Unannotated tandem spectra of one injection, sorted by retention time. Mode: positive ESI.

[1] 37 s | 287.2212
mz,intensity
175.0044,4
177.1904,22
185.0806,17
197.1590,2
203.1932,3
217.1873,3
225.1705,5
227.2219,47
228.1765,5
231.1548,3
245.2903,100
246.0479,14
252.2408,7
269.2861,46
270.2759,10

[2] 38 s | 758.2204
mz,intensity
91.8778,6
149.0446,54
167.0551,22
184.0735,19
221.0844,36
225.0429,28
239.0944,16
281.0509,53
285.0085,11
299.0616,100
341.0170,32
344.9757,14
355.0701,39
359.0282,73
415.0367,41
429.0916,10
438.2964,5
617.3732,6

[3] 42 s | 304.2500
mz,intensity
141.0809,7
157.1297,12
158.9669,3
182.1832,7
202.0908,4
215.1762,14
223.2814,10
243.2264,10
244.1780,16
244.8690,18
246.1133,4
262.9239,3
281.0968,6
286.2506,18
287.1929,100

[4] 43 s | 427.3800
mz,intensity
129.1725,13
185.2218,8
269.2854,100
295.2245,3
297.2983,12
298.1859,4
307.0645,2
311.2168,2
315.3311,25
329.3515,3
352.3078,2
364.2973,4
367.3073,8
371.6527,4
382.4021,4
409.2323,15
410.4895,10

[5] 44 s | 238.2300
mz,intensity
105.1000,3
112.1040,2
124.8580,3
138.1389,100
140.1609,6
164.2073,3
167.0872,14
178.1871,20
197.0172,64
198.1425,8

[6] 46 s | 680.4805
mz,intensity
511.2266,9
541.2610,10
574.1826,13
582.4807,18
591.7518,20
595.2053,9
604.9891,10
617.5728,10
618.2891,10
619.6141,13
621.5522,20
624.6390,34
627.6215,9
637.6326,11
644.5430,14
662.4082,100
663.2308,34
674.4365,9

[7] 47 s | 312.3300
mz,intensity
69.0745,10
95.1188,3
173.9808,4
182.2072,4
221.1717,3
230.2586,3
233.1620,8
237.2771,8
247.1801,7
250.2482,8
251.9723,5
253.2681,8
269.3313,10
270.2830,14
271.0658,10
294.2866,100
295.1621,43
304.2044,3

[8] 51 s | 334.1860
mz,intensity
113.1140,22
157.1245,19
201.9309,24
211.8334,16
222.0309,18
233.1703,19
247.2372,17
250.9996,17
271.2741,33
273.1920,20
274.0753,47
289.3208,79
290.2290,47
292.2978,16
299.3074,31
316.1957,100
317.1930,68
321.2331,21

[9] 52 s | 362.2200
mz,intensity
115.0128,21
243.2646,18
264.3183,38
272.0772,22
281.3240,20
285.2919,20
299.3083,60
300.2246,17
302.1136,25
303.0080,24
304.2714,20
313.3551,19
316.7560,26
319.1112,21
321.1117,15
327.2898,49
343.6729,25
345.2581,100

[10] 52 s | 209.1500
mz,intensity
113.0595,1
121.1006,1
123.0797,1
135.0805,1
135.1167,1
149.0959,1
149.1327,2
150.0630,2
151.0750,1
152.1074,4
163.1119,2
167.0914,1
167.1070,1
191.0702,1
191.1065,4
191.1426,4
191.1775,1
209.1526,100

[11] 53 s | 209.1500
mz,intensity
113.1229,12
121.1390,7
125.0625,6
139.1585,7
145.1353,7
150.1494,8
151.1750,26
152.1325,15
167.2169,2
168.1185,5
173.1304,14
181.0860,12
191.2333,100
192.2048,16

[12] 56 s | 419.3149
mz,intensity
155.1876,11
221.0486,12
290.2886,16
299.2831,13
334.2219,15
335.2051,16
339.3461,18
357.4216,65
358.3929,18
359.1146,14
360.0921,22
361.0989,11
362.2256,11
366.3659,11
375.2333,43
385.3521,13
402.3188,100
403.2470,77

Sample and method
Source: Homo sapiens
Instrument: LTQ Orbitrap Velos
Material: primary human airway epithelial cells
Treatment: mock infection
Time: 24 h
Method: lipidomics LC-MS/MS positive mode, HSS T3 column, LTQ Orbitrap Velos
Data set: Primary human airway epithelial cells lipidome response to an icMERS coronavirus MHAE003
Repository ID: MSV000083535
